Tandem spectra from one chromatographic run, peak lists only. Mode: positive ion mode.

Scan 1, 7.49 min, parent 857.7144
184.0733,0.14;758.5774,0.03;799.6615,1.00;857.7031,0.23

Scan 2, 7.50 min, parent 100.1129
53.0420,0.04;55.0577,1.00;83.0874,0.74;100.1141,0.60

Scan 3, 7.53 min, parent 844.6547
182.1662,0.02;184.0723,0.13;661.5609,0.03;682.6320,0.06;785.5429,0.15;786.5965,1.00

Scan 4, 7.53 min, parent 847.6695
184.0727,0.31;185.0742,0.05;662.6195,0.03;664.5953,0.29;760.5865,0.10;788.5880,0.77;789.6166,1.00

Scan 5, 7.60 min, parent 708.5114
439.2087,0.04;495.2636,0.17;551.3251,0.24;607.3905,0.32;663.4510,0.72;667.2354,0.11;708.5084,1.00

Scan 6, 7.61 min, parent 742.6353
55.0594,0.01;100.1133,0.22;164.0018,0.01;184.0745,0.16;337.2700,0.06;406.3080,0.05;480.3351,0.01;601.5202,0.04;627.5359,0.04;641.5087,0.02;683.4888,0.02;689.4977,0.04;699.4792,0.01;699.4954,0.03;707.5040,0.02;740.1922,0.02;742.6287,1.00

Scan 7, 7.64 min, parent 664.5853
264.2747,0.10;282.2871,0.09;309.3263,0.12;327.3438,0.11;440.1971,0.14;495.2624,0.16;496.2690,0.20;496.2870,0.09;551.3218,0.11;552.3146,0.08;552.3350,0.22;565.5656,0.85;607.4009,0.23;608.3973,0.71;629.5394,0.25;646.5753,0.12;646.6227,0.45;664.5845,1.00

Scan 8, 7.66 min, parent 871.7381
184.0731,0.16;813.6844,1.00;871.7389,0.14

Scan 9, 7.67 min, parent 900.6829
125.0007,0.01;184.0735,0.12;322.1227,0.01;602.3662,0.01;813.6815,0.30;842.6296,0.01;842.6477,0.01;870.6381,0.01;900.6755,1.00

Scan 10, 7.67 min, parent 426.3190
83.0842,0.01;86.1000,0.01;100.1143,0.02;104.1052,0.01;118.9232,0.02;162.9479,0.12;166.0651,0.01;180.9496,0.01;184.0695,0.01;184.0813,0.01;222.0224,0.04;264.2668,0.14;285.6854,0.01;294.2000,0.01;396.7865,0.01;404.3187,0.03;417.3141,0.16;426.3203,1.00

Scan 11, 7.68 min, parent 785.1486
184.0717,1.00;185.0714,0.11;782.5635,0.15

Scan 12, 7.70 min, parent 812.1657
184.0718,0.94;626.5558,0.06;626.5799,0.12;627.5837,0.20;628.5988,0.06;652.5984,0.12;750.5814,0.25;751.5728,0.21;752.5858,0.16;776.5543,0.05;776.5941,0.25;777.5977,0.23;782.6334,0.06;787.6664,0.72;788.6697,0.56;809.6465,1.00;810.6495,0.96;812.1584,0.89

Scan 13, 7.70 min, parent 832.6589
184.0733,0.05;185.0718,0.01;385.2751,0.01;386.2773,0.02;446.3335,0.01;447.3427,0.01;448.3355,0.01;517.8471,0.01;612.6011,0.03;630.6131,0.04;649.5123,0.02;652.6210,0.02;670.6353,0.04;691.5906,0.02;773.5013,0.02;774.6318,0.12;803.1257,0.05;832.6508,1.00

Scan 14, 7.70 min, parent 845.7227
184.0724,0.18;787.5892,0.02;787.6664,1.00;845.7147,0.22

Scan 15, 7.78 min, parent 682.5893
55.0596,0.03;83.0901,0.04;100.1119,0.72;280.2583,0.15;497.2692,0.22;552.3163,0.20;553.3284,0.08;563.4523,0.08;609.3945,0.45;609.4246,0.08;622.3246,0.03;646.6140,0.06;665.4643,1.00

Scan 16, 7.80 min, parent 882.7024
184.0726,0.11;824.6523,1.00;882.7007,0.22

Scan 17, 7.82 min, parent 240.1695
84.0830,0.09;85.0412,0.48;105.0376,0.03;114.0292,0.05;115.0123,0.03;127.0873,1.00;149.0269,0.09;155.1203,0.03;156.0392,0.03;156.0783,0.05;180.9780,0.04;195.1222,0.06;198.0765,0.03;198.0910,0.14;198.1247,0.06;198.1648,0.04;223.1195,0.05;240.1703,0.21

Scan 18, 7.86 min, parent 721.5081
59.0630,0.04;185.0816,0.01;579.5316,0.03;580.5367,0.27;721.5054,1.00

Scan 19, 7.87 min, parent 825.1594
184.0747,1.00;185.0773,0.04;641.6080,0.16;652.6011,0.19;653.6071,0.10;765.5406,0.05;765.5876,0.21;765.6226,0.04;776.5881,0.14;777.5856,0.16;777.6132,0.06;810.6096,0.05;812.6297,0.04;813.6826,0.81;814.6889,0.66;815.7130,0.07;816.6720,0.08;825.1677,0.79

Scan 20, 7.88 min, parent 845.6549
184.0735,0.15;185.0750,0.01;666.6525,0.02;758.5651,0.06;786.5381,0.01;786.5900,0.05;787.6088,0.54;787.6619,0.40;827.7271,0.02;845.6621,1.00

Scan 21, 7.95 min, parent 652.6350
59.0635,0.15;337.2753,0.09;355.2839,0.20;355.3165,0.09;379.2872,0.05;435.3453,0.10;463.3705,0.05;465.3781,0.03;491.4101,0.04;519.4393,0.09;553.5693,0.07;575.4963,0.06;576.5734,0.03;594.5853,0.03;616.6113,0.05;617.5455,0.16;634.6116,0.17;652.6324,1.00

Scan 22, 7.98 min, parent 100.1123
53.0430,0.04;55.0583,1.00;83.0884,0.75;100.1149,0.62

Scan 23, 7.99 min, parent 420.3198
71.0854,0.01;86.0986,0.01;104.1137,0.03;118.9215,0.02;149.0277,0.02;162.9453,0.16;222.0166,0.09;240.9524,0.01;264.2669,0.09;294.9922,0.01;309.0502,0.01;313.0058,0.07;325.0428,0.04;325.0586,0.02;337.1923,0.03;390.7927,0.02;411.3180,0.18;420.3183,1.00

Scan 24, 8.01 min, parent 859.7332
184.0730,0.21;783.6853,0.02;786.5923,0.02;801.6825,1.00;859.7278,0.30

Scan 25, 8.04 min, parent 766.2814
100.1088,0.27;184.0699,0.03;643.5167,0.11;766.2881,1.00

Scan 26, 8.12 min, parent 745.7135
184.0710,0.02;262.2529,0.08;264.2686,0.09;280.2635,0.02;610.5878,0.09;628.5981,1.00;646.6143,0.29;745.7136,0.26

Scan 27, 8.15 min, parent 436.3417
84.0805,0.03;85.0981,0.02;88.1136,0.04;149.0226,0.79;167.0332,0.09;261.1471,0.04;279.1672,0.05;291.2166,0.03;295.1740,0.04;309.2320,0.04;337.1865,0.10;337.2176,0.03;353.1792,0.11;353.2209,0.03;391.2832,0.88;391.3154,0.05;419.3279,0.14;436.3375,1.00

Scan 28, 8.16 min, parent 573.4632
59.0632,0.21;264.2651,0.04;573.4646,1.00

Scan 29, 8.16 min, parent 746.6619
100.1125,0.25;124.9995,0.02;184.0736,0.42;250.2513,0.02;262.2535,0.11;263.2603,0.03;264.2667,0.08;282.2758,0.23;605.5433,0.30;611.5807,0.02;611.6057,0.11;628.5903,0.05;629.6042,0.74;629.6369,0.05;646.6030,0.05;647.6240,0.11;647.6436,0.09;746.6671,1.00

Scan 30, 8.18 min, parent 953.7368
59.0616,0.02;184.0741,0.11;656.6398,0.06;674.6352,0.06;837.6820,0.18;838.6720,0.06;846.5587,0.03;852.6699,0.02;893.6135,0.05;893.6367,0.02;893.6641,0.02;895.6615,0.03;895.6807,0.19;895.7130,0.10;953.7360,1.00

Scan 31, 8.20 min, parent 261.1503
98.9753,1.00;99.9794,0.25;140.0005,0.50;141.0076,0.30;141.0395,0.21;158.9951,0.17;159.0269,0.09;159.0359,0.09;159.9896,0.09;160.0367,0.66;201.0282,0.03;201.0629,0.30;219.0469,0.04;220.0853,0.32;226.1345,0.04

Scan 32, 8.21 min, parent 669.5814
59.0635,1.00

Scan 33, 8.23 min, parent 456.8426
162.9458,0.16;222.0164,0.03;264.2703,0.21;406.3071,0.07;418.3193,0.33;426.8187,0.19;427.3257,1.00;427.8302,0.27;436.3161,0.05;456.8370,0.26

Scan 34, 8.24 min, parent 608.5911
224.2377,0.03;236.2375,0.38;250.2571,0.05;254.2465,0.04;572.5771,0.10;590.5867,1.00;608.5966,0.25

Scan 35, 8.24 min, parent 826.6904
184.0730,0.36;654.6172,0.11;767.5881,0.03;778.6061,0.25;815.6962,1.00;816.7062,0.02

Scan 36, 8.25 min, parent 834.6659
184.0731,0.13;361.2733,1.00;376.3978,0.05;474.3699,0.93;484.2822,0.09;614.6226,0.08;632.6306,0.13;693.6157,0.65;776.6490,0.08;805.1344,0.17;816.6207,0.07

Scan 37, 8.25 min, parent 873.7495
184.0731,0.15;815.6982,1.00;873.7484,0.15

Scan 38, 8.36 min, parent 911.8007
184.0728,0.06;264.2652,0.08;614.6096,0.04;614.6262,0.06;632.6294,0.41;650.6228,0.03;650.6492,0.05;792.6199,0.06;794.6804,1.00;812.5935,0.03;812.6954,0.43;841.5985,0.03;851.6942,0.28;852.6297,0.03;852.6676,0.04;853.6865,0.88;900.6564,0.03;911.7910,0.71

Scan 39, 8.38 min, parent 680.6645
59.0633,0.15;100.1130,0.01;264.2680,0.01;381.2991,0.11;383.3143,0.08;437.3638,0.01;463.3773,0.06;491.4089,0.07;493.4238,0.02;495.2652,0.02;519.4390,0.05;551.3273,0.02;603.5327,0.03;604.6019,0.04;607.3889,0.03;662.6415,0.03;663.4553,0.10;680.6636,1.00

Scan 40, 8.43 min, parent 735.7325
88.1135,0.24;252.2686,0.01;264.2686,0.14;282.2778,0.02;612.6036,0.06;618.6183,0.03;630.6172,0.60;636.6266,0.06;648.6271,0.23;735.7316,1.00

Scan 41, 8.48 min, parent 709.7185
59.0633,0.04;88.1130,0.23;236.2364,0.08;254.2534,0.02;264.2694,0.02;586.5862,0.04;592.5994,0.01;604.6002,0.50;608.4106,0.01;610.6097,0.08;622.6088,0.17;664.4572,0.03;664.6545,0.01;692.4878,0.01;709.7133,1.00

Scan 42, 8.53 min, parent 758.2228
147.0656,0.02;184.0733,0.02;207.0306,0.02;221.0851,0.03;266.9977,0.01;281.0506,0.13;295.1054,0.01;326.9672,0.01;341.0181,0.06;355.0698,0.04;369.1281,0.01;415.0309,0.03;429.0869,0.07;503.1059,0.10;758.2185,1.00

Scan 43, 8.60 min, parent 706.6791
59.0632,0.13;184.0732,0.06;333.2831,0.06;367.3366,0.11;385.3492,0.54;407.3126,0.10;409.3297,0.19;411.3446,0.24;433.3259,0.08;461.3630,0.12;489.4062,0.05;519.4451,0.12;547.4716,0.14;573.4863,0.18;607.6136,0.08;671.5652,0.11;689.5724,0.16;706.6839,1.00

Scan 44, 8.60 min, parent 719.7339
59.0688,0.07;88.1123,0.24;100.1136,0.19;184.0743,0.23;339.2961,0.05;578.5057,0.10;602.6286,0.15;614.6293,0.12;618.5885,0.02;618.6209,0.74;620.6260,0.17;632.6163,0.36;632.6357,0.34;661.5273,0.08;661.5491,0.08;701.6558,0.05;702.5440,0.03;719.7277,1.00

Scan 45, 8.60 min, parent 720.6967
59.0631,0.05;88.1140,0.02;100.1153,0.01;184.0732,0.02;369.3549,0.02;579.5339,0.21;605.5487,0.02;618.6564,0.01;619.5994,0.01;619.6279,0.01;621.4557,0.01;621.6306,0.04;633.6440,0.03;644.6136,0.02;644.6332,0.02;661.5400,0.01;718.3931,0.01;720.6949,1.00

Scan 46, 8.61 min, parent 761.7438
184.0733,0.31;185.0765,0.05;264.2681,0.12;278.2837,0.04;282.2802,0.03;308.2960,0.04;339.2882,0.02;626.6170,0.10;644.6332,1.00;662.6420,0.31;744.5462,0.03

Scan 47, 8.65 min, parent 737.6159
102.1289,0.06;250.2516,0.02;251.2575,0.03;252.2656,0.03;264.2683,0.10;265.2725,0.12;266.2761,0.03;432.2827,0.03;579.5353,0.08;602.6135,0.10;618.6141,0.08;619.6227,0.33;620.6249,1.00;632.6333,0.03;637.6342,0.12;638.6345,0.37;650.6446,0.07;702.5769,0.08

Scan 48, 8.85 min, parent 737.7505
88.1135,0.38;264.2693,0.20;282.2800,0.03;602.6255,0.03;614.6205,0.10;632.6339,0.95;638.6440,0.04;650.6436,0.32;737.7474,1.00

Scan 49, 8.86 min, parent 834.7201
184.0728,0.13;279.2281,0.03;521.4528,0.31;535.4340,0.23;537.4528,0.13;547.4680,0.09;561.4490,0.06;563.4515,0.04;563.4738,0.03;589.4813,0.14;591.4875,0.06;617.5125,0.23;651.5247,0.04;672.6351,0.07;673.6311,0.04;774.5554,0.07;817.6853,0.15;834.7151,1.00

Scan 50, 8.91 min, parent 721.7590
59.0628,0.03;88.1136,0.28;184.0706,0.02;264.2654,0.02;268.3010,0.03;370.3530,0.03;451.2186,0.06;579.5477,0.03;580.5355,0.21;604.6031,0.06;616.6404,0.08;634.6486,0.47;658.6557,0.05;676.6585,0.04;686.6021,0.05;703.6827,0.06;704.6099,0.02;721.7518,1.00

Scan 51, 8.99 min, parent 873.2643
59.0631,0.05;184.0699,0.10;773.7229,0.01;780.5533,0.05;786.5958,0.20;812.4077,0.01;823.5529,0.01;837.0734,0.02;855.7109,0.01;855.7440,0.02;873.2640,1.00

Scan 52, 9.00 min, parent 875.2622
59.0610,0.04;59.0673,0.03;184.0781,0.02;735.0305,0.01;787.5925,0.10;788.5935,0.01;788.6202,0.06;816.4941,0.02;875.2615,1.00

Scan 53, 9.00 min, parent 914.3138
100.1124,0.17;597.4781,0.04;599.5054,0.01;832.5896,0.04;856.7352,0.01;876.9428,0.03;878.7189,0.06;879.7422,0.42;914.3235,1.00

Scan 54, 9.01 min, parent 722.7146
59.0636,0.11;369.3532,0.03;423.3486,0.05;425.3623,0.11;449.3597,0.02;465.3887,0.02;477.3958,0.03;491.4107,0.02;505.4290,0.03;519.4348,0.03;547.4766,0.02;561.4874,0.02;575.4994,0.03;607.5612,0.03;623.6535,0.04;646.6475,0.03;704.6811,0.02;722.7106,1.00

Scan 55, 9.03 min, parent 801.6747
59.0633,0.02;184.0727,0.17;219.1734,0.03;765.5553,0.01;801.6778,1.00

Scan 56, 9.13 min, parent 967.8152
184.0737,0.10;601.5188,0.01;685.5512,0.01;685.5798,0.01;711.5756,0.01;880.7156,0.06;904.7109,0.01;907.5735,0.01;907.6531,0.01;932.7771,0.01;967.8130,1.00

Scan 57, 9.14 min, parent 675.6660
360.3525,0.34;640.6279,1.00;658.6367,0.03;675.6642,0.13

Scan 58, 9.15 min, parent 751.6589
59.0635,0.10;88.1133,0.03;89.1172,0.01;362.2880,0.01;365.1578,0.01;610.5270,0.01;634.6281,0.01;652.6672,0.03;682.6137,0.01;691.5574,0.01;710.3754,0.02;749.2328,0.01;751.6518,1.00

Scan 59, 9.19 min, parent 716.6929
59.0631,0.30;716.6906,1.00

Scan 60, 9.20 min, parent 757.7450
55.0572,0.03;83.0872,0.06;100.1129,0.74;337.2423,0.02;338.2464,0.02;697.5853,0.07;755.3196,0.02;757.7407,1.00

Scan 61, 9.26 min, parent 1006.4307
100.1123,0.24;111.0878,0.08;589.5057,0.18;591.4847,0.18;601.5128,0.72;680.6035,0.10;680.6219,0.19;866.5514,0.32;893.5358,0.11;907.5190,0.99;907.5658,0.22;921.5358,1.00;921.5701,0.22;937.6492,0.34;944.4446,0.22;944.6029,0.68;946.5473,0.34;946.6819,0.34

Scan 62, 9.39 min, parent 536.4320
119.0887,0.05;133.1011,0.06;145.1063,0.06;157.1028,0.07;171.1197,0.05;185.1322,0.04;197.1329,0.08;249.1687,0.05;277.1844,0.04;281.0482,0.09;375.3105,0.09;415.0418,0.07;441.1239,0.05;444.3763,0.14;467.3700,0.06;503.1037,0.12;519.1312,0.06;536.4367,1.00

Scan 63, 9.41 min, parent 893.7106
575.5007,0.04;576.5065,0.09;577.5255,0.03;578.5235,0.04;594.5131,0.01;601.5162,0.02;602.5256,0.04;603.5333,0.04;604.5382,0.07;611.4626,0.01;717.5925,0.01;828.6558,0.01;840.7404,0.01;858.7606,0.12;876.7686,0.02;893.7107,1.00

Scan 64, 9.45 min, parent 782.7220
59.0637,0.04;88.0777,0.14;88.1135,0.55;184.0728,1.00;523.4698,0.08;551.4978,0.06;599.4946,0.06;723.4872,0.12

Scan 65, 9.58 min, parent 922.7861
100.1136,0.64;603.5349,0.31;604.5339,0.85;605.5399,1.00;887.7957,0.48;905.8049,0.17;919.8152,0.07

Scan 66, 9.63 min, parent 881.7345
59.0628,0.03;184.0732,0.02;576.5083,0.02;578.5181,0.01;583.4758,0.01;600.5097,0.01;601.4722,0.01;762.5079,0.01;782.5684,0.01;796.6345,0.03;796.6628,0.05;821.5621,0.01;821.6650,0.14;823.6418,0.01;823.6706,0.06;864.7021,0.01;871.7041,0.01;881.7299,1.00

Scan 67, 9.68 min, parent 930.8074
88.1137,0.19;100.1116,0.07;597.4898,0.44;601.5276,0.11;617.5302,0.09;631.5284,0.10;633.4835,0.14;633.5559,0.07;635.5043,0.32;819.5045,0.17;833.5114,0.07;845.6586,0.45;847.6807,0.07;848.6813,1.00;872.6936,0.27;895.6401,0.13;913.7361,0.33;913.7754,0.12

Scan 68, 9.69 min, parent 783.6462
59.0626,0.01;184.0721,0.06;185.0795,0.01;495.4343,0.01;503.4121,0.01;724.4908,0.01;781.0812,0.01;783.6387,1.00

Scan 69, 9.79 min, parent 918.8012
311.2392,0.08;337.2735,0.20;339.2893,0.07;571.4711,0.07;573.4871,0.93;595.4708,0.06;597.4868,1.00;599.5026,0.80;605.5461,0.08;617.5120,0.09;619.4748,0.08;619.5280,0.13;621.4868,0.61;623.5026,0.57;625.5156,0.15;647.5015,0.27;883.7173,0.07;901.7274,0.78

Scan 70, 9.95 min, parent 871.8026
261.2208,0.06;263.2366,0.05;337.2734,0.04;571.4709,0.20;572.4740,0.35;573.4850,0.73;574.4877,0.99;575.5013,0.34;576.5044,0.49;597.4864,0.15;598.4896,0.32;599.5013,0.55;600.5035,0.88;601.5180,0.07;602.5206,0.16;836.7184,0.15;854.7278,1.00;868.9725,0.04

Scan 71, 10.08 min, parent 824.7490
522.4578,0.03;523.4662,0.09;524.4676,0.12;525.4762,0.12;526.4818,0.07;527.4896,0.05;549.4794,0.06;550.4805,0.09;551.4894,0.07;552.4984,0.02;577.5101,0.04;578.5145,0.08;579.5164,0.07;605.5435,0.03;606.5428,0.05;607.5540,0.05;807.7333,0.02;824.7524,1.00

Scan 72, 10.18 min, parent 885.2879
264.2682,0.17;563.5005,1.00;564.5061,0.38;575.5009,0.23;580.8263,0.22;581.8314,0.19;585.4914,0.15;586.5887,0.16;599.4995,0.13;611.4979,0.12;612.8812,0.16;625.5228,0.18;866.8325,0.81;867.7450,0.29;867.8232,0.14;868.7515,0.13;877.7170,0.19;885.2878,0.57

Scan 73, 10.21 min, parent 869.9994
88.0776,0.39;88.1147,1.00;89.1178,0.33;184.0744,0.47;265.2743,0.45;266.2682,0.23;523.4556,0.16;572.5728,0.33;596.4628,0.51;598.5846,0.17;603.5258,0.51;782.5480,0.58;782.5717,0.75;852.7048,0.31;852.8193,0.20

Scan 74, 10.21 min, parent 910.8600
287.2364,0.08;339.2896,0.08;563.5036,0.14;577.5179,0.50;587.5027,0.08;589.5191,1.00;591.5342,0.13;601.5202,0.13;611.5028,0.44;612.6056,0.08;613.5187,0.22;623.5054,0.19;625.5170,0.20;637.5179,0.30;651.5345,0.09;875.7476,0.05;892.8478,0.44;893.7597,0.56

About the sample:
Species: Homo sapiens
Sample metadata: material: plasma; clinical group: scleroderma, low risk of PAH; treatment: peak exercise; method: reversed-phase LC-MS, positive mode, QTOF
Data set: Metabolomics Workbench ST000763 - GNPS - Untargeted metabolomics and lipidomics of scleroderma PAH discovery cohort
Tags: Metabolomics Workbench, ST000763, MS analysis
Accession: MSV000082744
